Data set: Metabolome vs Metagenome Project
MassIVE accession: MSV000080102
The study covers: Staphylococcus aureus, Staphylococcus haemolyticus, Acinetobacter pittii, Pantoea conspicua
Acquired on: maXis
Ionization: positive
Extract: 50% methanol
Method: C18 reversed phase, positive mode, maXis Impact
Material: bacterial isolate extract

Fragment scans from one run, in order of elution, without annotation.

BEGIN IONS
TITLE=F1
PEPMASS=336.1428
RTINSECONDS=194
136.052 100
137.053 6
148.052 47
204.110 41
205.114 5
END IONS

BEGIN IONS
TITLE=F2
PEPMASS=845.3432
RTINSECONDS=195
86.053 6
86.092 7
116.065 5
120.072 10
132.055 7
138.044 8
155.070 5
171.067 11
185.112 6
188.090 8
189.073 11
213.106 7
229.104 6
263.124 5
318.127 15
334.114 7
359.137 6
415.171 8
447.155 10
504.193 8
544.199 6
589.258 6
617.250 8
686.300 8
714.294 22
715.290 12
842.378 6
845.345 100
END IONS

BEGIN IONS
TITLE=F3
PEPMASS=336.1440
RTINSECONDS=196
82.059 7
85.022 7
110.062 16
119.025 7
120.073 33
127.078 20
129.095 15
130.057 9
132.071 14
136.053 100
142.058 7
142.080 10
144.071 21
146.050 7
148.052 65
149.051 7
153.092 11
159.079 12
165.052 7
170.049 8
172.056 7
181.083 9
191.107 8
204.111 38
208.095 7
236.122 8
244.113 9
247.071 7
END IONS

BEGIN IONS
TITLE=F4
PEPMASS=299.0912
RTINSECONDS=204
107.042 12
110.063 16
129.096 11
130.055 11
132.038 11
136.072 11
137.062 10
146.054 11
147.045 15
149.061 10
153.092 11
155.998 10
175.107 21
191.018 12
195.051 24
211.048 16
213.060 97
221.089 10
236.040 26
238.055 32
239.041 42
253.033 13
255.077 13
264.038 10
271.043 15
281.060 45
282.065 12
299.090 100
END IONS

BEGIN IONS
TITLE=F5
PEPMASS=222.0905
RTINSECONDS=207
103.043 30
120.068 100
121.072 14
END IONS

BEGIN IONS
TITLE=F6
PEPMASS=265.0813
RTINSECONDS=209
140.041 4
167.050 18
185.059 7
205.062 6
206.072 100
207.077 39
208.082 7
219.079 24
220.082 11
235.072 9
247.072 35
248.078 10
265.081 69
END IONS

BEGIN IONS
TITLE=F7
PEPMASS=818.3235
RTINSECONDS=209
116.064 14
120.072 12
132.058 14
138.046 12
155.110 18
215.128 11
217.120 45
229.105 15
245.114 59
263.123 19
266.133 12
284.141 11
339.179 10
358.134 11
360.169 31
376.146 10
387.180 10
415.174 35
416.174 14
431.169 11
491.202 18
583.286 11
631.291 13
659.282 38
660.282 13
774.333 45
775.338 26
818.326 100
END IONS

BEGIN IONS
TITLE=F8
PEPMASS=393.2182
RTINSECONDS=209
86.091 40
110.062 19
115.080 23
116.065 18
120.074 38
129.093 100
130.057 19
144.072 20
155.106 34
157.089 41
159.079 19
166.074 25
167.070 42
168.073 26
173.117 35
183.066 19
185.080 70
187.097 17
201.110 56
225.142 17
247.113 23
253.157 20
254.135 18
280.150 32
293.205 30
313.118 16
315.115 17
341.160 18
END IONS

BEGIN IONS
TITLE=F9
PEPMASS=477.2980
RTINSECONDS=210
86.100 16
110.077 9
116.078 12
120.087 17
127.096 7
129.108 16
136.081 7
138.062 8
153.110 10
155.092 15
166.096 15
171.123 78
181.106 8
183.160 100
184.163 16
188.079 7
199.119 51
200.122 9
211.157 43
212.157 8
237.095 11
279.187 22
280.191 9
312.212 11
338.166 11
376.244 25
384.179 7
477.301 13
END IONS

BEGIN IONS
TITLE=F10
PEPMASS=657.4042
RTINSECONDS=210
102.060 2
110.078 4
115.092 4
120.088 5
129.110 4
136.081 3
155.091 2
155.125 2
157.108 3
159.087 2
183.162 2
187.088 2
189.097 2
197.142 3
199.156 2
201.133 3
226.133 5
229.132 3
229.166 3
243.149 3
244.143 2
270.154 2
286.157 6
300.159 2
326.226 3
343.214 5
344.213 2
657.404 100
END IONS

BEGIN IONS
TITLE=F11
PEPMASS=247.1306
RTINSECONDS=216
85.035 7
91.048 10
103.047 18
105.064 11
110.053 4
113.028 27
117.063 14
118.059 5
119.066 6
120.073 100
121.076 7
127.078 8
129.062 5
130.055 5
132.071 5
144.073 6
153.094 5
156.079 8
174.118 53
175.120 8
END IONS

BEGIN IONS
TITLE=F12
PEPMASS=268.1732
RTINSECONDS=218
61.924 16
77.049 15
82.060 24
91.047 22
108.047 14
110.070 15
120.073 24
127.079 18
129.093 16
146.054 16
151.078 15
152.992 15
153.095 28
154.089 19
156.072 16
157.070 16
158.108 19
165.089 16
167.060 17
175.114 14
195.083 15
195.133 14
210.090 16
226.057 15
227.093 16
245.068 14
266.162 17
268.171 100
END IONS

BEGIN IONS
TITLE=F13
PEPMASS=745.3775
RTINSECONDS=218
110.065 3
120.073 5
121.072 3
126.049 3
136.068 3
143.112 4
153.095 4
159.081 5
162.067 2
185.078 3
186.065 3
188.058 2
200.127 3
201.113 3
216.088 5
230.116 2
243.117 5
244.119 2
256.068 2
270.099 4
286.100 3
313.103 2
327.145 3
383.242 3
646.179 2
742.287 3
743.345 3
745.375 100
END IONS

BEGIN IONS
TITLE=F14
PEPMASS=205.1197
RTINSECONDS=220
91.048 9
103.048 5
115.046 11
116.051 5
117.062 22
118.062 4
127.045 5
142.057 8
143.065 23
144.073 100
145.075 25
146.086 5
155.049 6
162.068 5
190.065 5
END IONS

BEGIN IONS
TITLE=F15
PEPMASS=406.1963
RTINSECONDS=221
84.039 12
84.076 11
86.057 18
86.090 23
110.067 12
112.079 11
120.073 33
127.081 17
129.095 31
132.004 11
136.069 32
139.078 11
144.072 32
146.052 15
152.079 11
155.073 13
159.082 11
171.068 14
181.084 11
188.062 29
189.063 14
192.042 11
203.106 14
214.020 11
215.127 18
242.079 12
254.112 13
406.197 100
END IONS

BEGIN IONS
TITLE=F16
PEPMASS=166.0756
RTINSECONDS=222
55.990 15
77.034 15
79.052 18
84.953 71
87.901 16
101.899 15
102.966 16
103.048 52
105.064 100
106.069 37
107.057 14
108.068 19
110.951 16
115.045 14
116.060 19
116.929 14
119.014 14
119.038 13
120.072 19
121.026 14
122.092 38
124.082 21
140.121 13
142.032 13
149.018 13
150.043 14
150.063 13
151.026 17
END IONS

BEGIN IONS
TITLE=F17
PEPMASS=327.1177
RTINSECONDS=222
86.091 21
96.078 19
100.069 18
110.067 21
120.077 29
127.083 18
130.054 25
144.025 17
144.071 31
146.054 29
150.052 28
153.090 21
160.067 19
167.075 20
180.040 100
181.093 21
183.137 19
196.086 35
213.086 19
232.103 17
238.117 19
264.100 19
276.095 20
279.111 24
280.043 17
284.121 32
311.122 17
327.116 37
END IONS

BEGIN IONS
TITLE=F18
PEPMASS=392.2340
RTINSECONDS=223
84.078 17
86.093 23
110.066 13
116.063 10
120.074 100
121.079 34
125.065 11
129.093 10
130.059 15
136.069 22
138.049 16
139.078 11
141.060 11
144.071 17
156.090 15
169.067 10
170.053 12
172.106 10
177.123 10
199.097 11
199.170 13
201.086 13
201.113 39
221.077 11
253.152 11
285.097 16
295.146 29
362.096 11
END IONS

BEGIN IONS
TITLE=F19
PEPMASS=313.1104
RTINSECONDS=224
84.078 12
86.091 9
103.047 15
110.065 7
120.074 100
121.078 14
123.085 8
124.076 10
127.028 11
129.095 7
130.059 6
130.080 6
132.074 8
133.093 6
141.996 6
151.067 6
154.079 6
155.073 6
155.096 6
156.138 5
166.082 6
204.032 8
209.068 54
210.069 8
211.074 6
224.076 5
227.072 6
313.107 14
END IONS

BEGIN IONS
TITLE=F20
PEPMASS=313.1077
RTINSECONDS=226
84.957 7
118.059 7
120.073 100
121.071 8
130.059 8
131.058 9
136.051 7
144.071 14
152.067 7
155.048 7
156.068 7
170.052 7
171.083 10
173.040 10
182.073 7
183.075 7
187.108 8
204.031 7
205.090 8
209.064 13
218.095 8
220.097 10
227.070 7
241.095 7
253.084 9
269.084 7
271.111 9
313.104 10
END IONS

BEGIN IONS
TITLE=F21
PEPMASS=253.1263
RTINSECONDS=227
86.093 15
103.047 14
108.034 12
110.067 13
119.054 12
120.073 38
127.082 17
129.065 12
130.080 14
134.014 12
136.086 18
143.032 20
145.039 16
157.052 14
165.053 13
167.075 23
168.039 13
178.099 13
181.078 12
183.046 17
195.138 12
199.048 15
206.066 12
207.084 19
212.107 14
229.046 14
235.069 13
253.124 100
END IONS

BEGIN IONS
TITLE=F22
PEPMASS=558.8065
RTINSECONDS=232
86.091 55
102.049 18
129.095 72
130.097 11
136.070 10
141.058 18
159.067 17
171.103 23
199.171 100
200.174 19
226.141 11
227.163 42
228.161 18
231.086 20
242.099 11
254.139 17
263.125 55
264.127 14
270.093 57
271.102 10
288.105 37
333.046 58
334.049 10
341.158 10
383.171 11
387.166 23
391.214 14
401.181 15
END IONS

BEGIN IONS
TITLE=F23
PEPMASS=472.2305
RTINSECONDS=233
84.076 12
86.057 14
86.094 14
110.065 29
112.107 12
120.072 19
127.080 14
129.096 26
130.061 17
138.047 17
144.072 13
157.051 12
157.097 16
170.054 17
197.087 12
197.124 12
201.110 11
213.115 15
215.102 12
215.129 23
227.165 16
255.091 12
333.042 23
344.152 12
347.156 12
383.142 12
420.179 12
472.232 100
END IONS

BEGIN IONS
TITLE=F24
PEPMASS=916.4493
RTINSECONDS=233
129.095 55
173.119 65
201.114 100
215.129 18
228.119 24
230.065 32
243.120 86
314.192 48
342.180 21
343.144 20
361.154 21
370.174 23
415.234 23
425.217 18
443.226 93
444.229 23
454.168 22
457.207 18
472.175 31
474.232 27
538.291 27
556.301 32
557.303 18
601.290 30
603.266 23
672.322 22
716.341 26
916.446 60
END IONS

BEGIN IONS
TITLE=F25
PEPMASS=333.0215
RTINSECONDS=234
98.048 9
105.017 9
110.055 13
120.066 18
134.040 13
139.996 9
140.128 9
144.059 22
154.039 9
161.044 15
163.008 12
171.788 10
189.021 9
190.058 9
205.059 10
231.091 13
233.042 11
237.071 13
247.084 10
249.092 10
265.083 9
267.079 9
276.079 12
276.092 9
277.067 11
322.972 10
331.163 20
333.021 100
END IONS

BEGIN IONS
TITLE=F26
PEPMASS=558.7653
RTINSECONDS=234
86.086 42
102.042 17
129.085 71
141.048 28
146.009 17
153.046 18
167.062 14
169.111 16
171.092 17
183.091 39
184.090 17
199.156 100
227.147 41
228.144 27
229.089 15
231.068 24
241.095 13
253.109 13
263.106 52
267.115 15
270.074 41
288.084 30
333.020 34
334.020 17
341.139 14
360.148 24
391.180 18
401.156 14
END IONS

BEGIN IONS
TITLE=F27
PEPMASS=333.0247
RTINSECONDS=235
86.051 14
95.035 13
113.010 15
116.028 13
120.066 15
125.062 13
126.007 15
130.047 14
133.083 21
133.956 15
137.106 13
149.044 21
156.023 15
170.038 19
177.030 19
188.045 20
189.013 14
194.112 18
208.095 14
210.061 21
228.168 14
251.056 20
255.031 19
275.094 13
276.085 17
313.099 13
331.167 33
333.023 100
END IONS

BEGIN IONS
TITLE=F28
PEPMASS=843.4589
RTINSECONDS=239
86.090 7
129.095 7
136.070 5
183.103 74
184.104 13
227.080 5
229.111 5
266.134 8
268.183 6
280.151 6
296.180 54
297.180 11
379.213 97
380.214 22
380.255 4
381.223 4
448.229 5
462.243 100
463.248 26
464.246 7
561.305 25
562.308 12
644.337 25
645.339 17
743.405 14
744.391 6
826.429 7
827.444 7
END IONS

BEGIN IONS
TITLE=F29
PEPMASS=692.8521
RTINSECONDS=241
86.093 24
120.076 15
127.084 14
129.100 21
155.077 36
159.109 100
183.145 87
187.103 34
201.118 15
203.134 17
211.138 17
212.099 36
217.075 20
228.128 40
256.124 14
268.163 13
297.184 23
300.183 38
325.177 17
332.100 60
357.205 15
358.147 19
414.222 15
445.181 23
500.184 18
518.193 22
613.270 21
631.277 13
END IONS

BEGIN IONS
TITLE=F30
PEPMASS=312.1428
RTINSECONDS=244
92.051 6
108.047 15
129.073 9
144.084 8
146.064 18
154.066 11
156.015 12
156.084 100
157.088 9
167.077 5
168.086 18
170.102 6
173.062 6
180.086 5
188.076 11
194.102 27
195.100 7
208.106 6
214.091 6
221.111 6
222.097 7
223.096 8
223.127 6
241.105 8
295.116 100
296.118 19
297.121 5
312.143 20
END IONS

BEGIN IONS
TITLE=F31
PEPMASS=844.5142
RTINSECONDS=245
86.099 5
120.081 4
155.122 5
159.096 5
172.113 4
173.130 6
183.118 93
184.122 11
217.124 5
243.144 6
266.158 12
280.169 8
296.206 63
297.207 5
346.182 5
349.197 6
379.243 99
380.246 18
394.215 4
462.282 100
463.286 33
561.352 27
562.354 14
644.391 42
645.393 9
743.463 17
744.467 13
841.422 4
END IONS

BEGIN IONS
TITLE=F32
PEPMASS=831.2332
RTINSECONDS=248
120.081 2
129.106 1
159.089 1
162.074 1
184.113 1
186.077 1
187.142 1
190.088 1
199.106 1
213.136 1
229.156 1
243.136 1
259.087 1
263.138 1
303.168 1
342.191 1
377.237 1
440.214 1
538.169 1
616.323 1
643.999 3
683.362 1
747.296 1
759.191 1
767.210 1
787.246 1
813.225 1
831.232 100
END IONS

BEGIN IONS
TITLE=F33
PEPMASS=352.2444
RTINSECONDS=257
98.059 9
107.049 9
120.055 9
120.082 30
125.106 9
138.052 11
144.084 11
145.086 9
148.114 9
166.081 26
176.119 9
179.141 9
185.908 10
199.110 11
200.935 9
210.114 13
215.117 10
225.144 13
239.130 10
248.943 11
262.109 11
274.089 9
286.135 10
305.174 10
331.204 12
342.095 9
350.231 12
352.244 100
END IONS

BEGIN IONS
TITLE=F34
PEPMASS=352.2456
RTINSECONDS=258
86.081 11
91.053 9
98.066 9
100.072 15
110.037 9
116.070 9
118.063 9
120.081 14
124.074 9
127.086 11
144.080 19
145.083 10
167.076 12
182.090 12
193.099 13
202.116 10
206.129 9
221.097 10
222.083 9
231.147 12
233.176 13
234.103 10
241.123 9
256.193 17
317.215 9
327.668 9
350.229 9
352.244 100
END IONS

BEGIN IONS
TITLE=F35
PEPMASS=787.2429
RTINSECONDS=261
84.079 2
86.098 2
120.082 2
126.053 2
129.103 3
136.079 3
138.054 4
141.103 2
144.062 2
162.078 2
166.086 2
168.065 2
169.099 2
169.132 2
171.075 2
173.129 2
183.114 2
191.047 2
199.112 2
201.121 2
205.093 2
211.150 2
226.122 2
227.111 2
229.111 2
379.229 2
688.308 2
787.244 100
END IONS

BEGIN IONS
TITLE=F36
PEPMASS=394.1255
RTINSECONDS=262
207.093 36
221.089 45
234.099 40
243.104 50
244.096 39
246.108 37
250.093 50
251.099 50
256.091 40
257.098 43
265.098 63
269.108 36
270.084 45
271.099 37
272.101 39
274.104 96
277.099 38
278.107 42
279.095 62
280.101 63
284.100 48
286.103 65
288.100 79
300.097 52
302.098 63
309.104 72
323.101 100
332.105 98
END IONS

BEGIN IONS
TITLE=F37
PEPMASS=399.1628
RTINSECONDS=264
112.075 44
113.076 5
126.090 4
127.036 4
127.088 3
129.102 7
130.085 8
138.055 3
154.087 4
172.096 19
189.123 34
195.062 20
196.065 3
209.078 46
210.083 4
213.074 52
214.077 5
227.089 34
228.093 5
281.098 4
292.263 3
295.114 65
296.116 6
299.110 22
313.125 55
314.129 9
383.293 3
399.161 100
END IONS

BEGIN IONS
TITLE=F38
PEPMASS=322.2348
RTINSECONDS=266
91.056 14
91.070 11
93.057 11
110.069 11
117.074 12
120.080 20
130.064 16
132.080 11
143.091 11
144.081 21
154.113 11
155.094 11
157.096 35
176.076 12
177.095 10
184.070 10
189.167 10
199.074 11
206.051 12
228.191 17
229.199 17
236.112 21
242.081 13
261.154 12
278.173 15
320.220 11
320.260 31
322.234 100
END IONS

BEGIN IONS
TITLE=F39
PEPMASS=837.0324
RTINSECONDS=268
120.079 9
129.098 33
130.047 10
133.058 23
136.070 12
155.115 34
159.090 10
183.109 100
184.111 11
186.069 9
197.125 11
201.122 10
202.078 9
236.095 10
244.087 9
265.081 12
266.145 43
280.157 13
296.189 25
297.190 11
332.155 12
379.224 41
380.229 10
462.262 38
463.267 15
561.329 10
693.264 11
764.299 17
END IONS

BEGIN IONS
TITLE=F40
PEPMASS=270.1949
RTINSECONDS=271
82.062 55
91.050 33
102.049 28
110.054 30
119.076 24
121.098 20
127.081 60
129.989 30
130.067 20
131.081 22
134.031 20
135.109 19
144.038 100
147.043 27
153.014 41
153.096 36
177.162 25
179.109 25
180.106 24
181.091 32
198.113 36
199.099 23
210.080 23
215.061 49
226.052 22
243.059 30
250.243 22
251.108 20
END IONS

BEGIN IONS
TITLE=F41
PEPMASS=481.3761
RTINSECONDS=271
182.042 11
250.101 16
252.184 100
253.186 14
END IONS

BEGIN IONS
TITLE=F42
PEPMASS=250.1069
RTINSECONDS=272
107.032 5
109.047 5
134.043 61
152.054 5
165.018 23
167.020 8
182.046 100
183.048 11
184.042 4
194.045 8
END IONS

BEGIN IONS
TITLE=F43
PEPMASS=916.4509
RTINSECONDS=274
86.093 10
129.099 8
143.113 5
144.062 5
155.077 5
159.087 5
169.130 8
183.107 9
197.123 9
198.127 5
255.091 53
256.094 10
266.146 5
280.158 29
281.091 5
281.160 9
340.175 8
367.129 7
368.171 56
369.173 12
451.206 32
452.210 10
471.170 100
472.174 22
534.239 27
535.241 5
633.307 8
815.405 8
END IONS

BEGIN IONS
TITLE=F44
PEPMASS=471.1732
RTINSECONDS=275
195.059 53
196.063 5
213.069 41
281.093 91
282.097 14
299.104 58
300.106 10
367.128 38
368.130 10
385.137 40
386.140 8
471.172 100
END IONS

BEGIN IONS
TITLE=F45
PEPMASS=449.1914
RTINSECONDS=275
84.041 28
87.042 80
105.053 21
107.865 16
120.080 34
127.083 55
129.098 32
138.053 75
139.051 28
144.063 35
153.101 17
155.068 75
162.079 29
173.077 49
174.080 17
185.094 21
186.079 17
191.092 19
201.126 16
241.106 17
256.738 21
259.109 19
264.129 17
291.079 18
301.140 22
352.203 25
397.205 25
447.280 100
END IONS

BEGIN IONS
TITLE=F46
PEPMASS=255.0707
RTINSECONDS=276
154.061 25
155.058 6
181.072 100
182.073 14
209.066 56
210.069 8
227.077 68
228.078 16
END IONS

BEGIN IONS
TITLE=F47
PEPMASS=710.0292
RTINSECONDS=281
84.081 21
110.075 28
129.103 64
138.056 24
155.120 40
159.093 33
167.084 17
169.098 14
169.135 14
183.115 100
184.118 17
186.127 19
203.124 13
205.064 22
231.101 15
266.151 38
267.156 17
278.195 44
281.180 15
296.200 25
343.161 14
365.222 14
379.234 29
380.241 18
462.274 53
463.278 20
644.378 14
707.378 17
END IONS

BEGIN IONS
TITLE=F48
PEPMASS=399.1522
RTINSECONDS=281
86.092 9
109.022 9
110.068 8
112.072 13
116.066 9
127.035 7
128.051 9
129.098 12
130.088 9
138.052 29
144.061 9
144.079 11
152.077 9
153.098 12
173.072 7
180.101 7
189.118 9
195.056 18
196.062 8
207.077 7
209.074 54
210.077 10
213.068 42
262.130 7
295.108 95
296.111 14
299.102 54
399.151 100
END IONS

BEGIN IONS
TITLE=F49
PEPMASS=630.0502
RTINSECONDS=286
84.079 16
86.094 24
101.068 16
102.052 21
104.052 15
120.079 14
129.101 100
138.055 17
155.114 11
159.073 18
162.075 10
181.057 12
187.071 10
195.111 10
197.124 15
199.068 14
215.134 13
216.096 14
217.078 10
226.117 13
227.063 10
230.147 8
240.130 11
244.122 9
269.154 10
431.140 11
627.362 39
628.362 22
END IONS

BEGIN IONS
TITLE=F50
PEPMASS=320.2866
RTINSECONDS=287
91.008 5
91.051 38
100.072 4
109.092 4
117.068 5
123.077 8
124.072 5
131.071 5
133.948 4
144.075 13
145.046 5
145.068 4
153.097 4
156.075 5
167.990 5
170.064 4
172.096 4
185.067 6
195.074 5
205.088 5
207.102 7
210.220 6
212.232 10
217.155 5
228.227 100
229.228 14
266.152 4
320.284 71
END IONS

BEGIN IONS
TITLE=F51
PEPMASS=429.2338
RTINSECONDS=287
100.076 9
108.085 10
110.069 8
119.104 8
120.077 10
126.051 12
127.085 13
128.072 9
129.099 18
136.070 13
138.051 16
139.084 8
156.098 9
169.127 9
171.072 13
186.072 8
189.124 8
196.032 9
197.094 11
201.113 8
203.043 12
209.085 8
213.084 10
215.036 9
255.060 11
282.762 8
352.192 10
429.233 100
END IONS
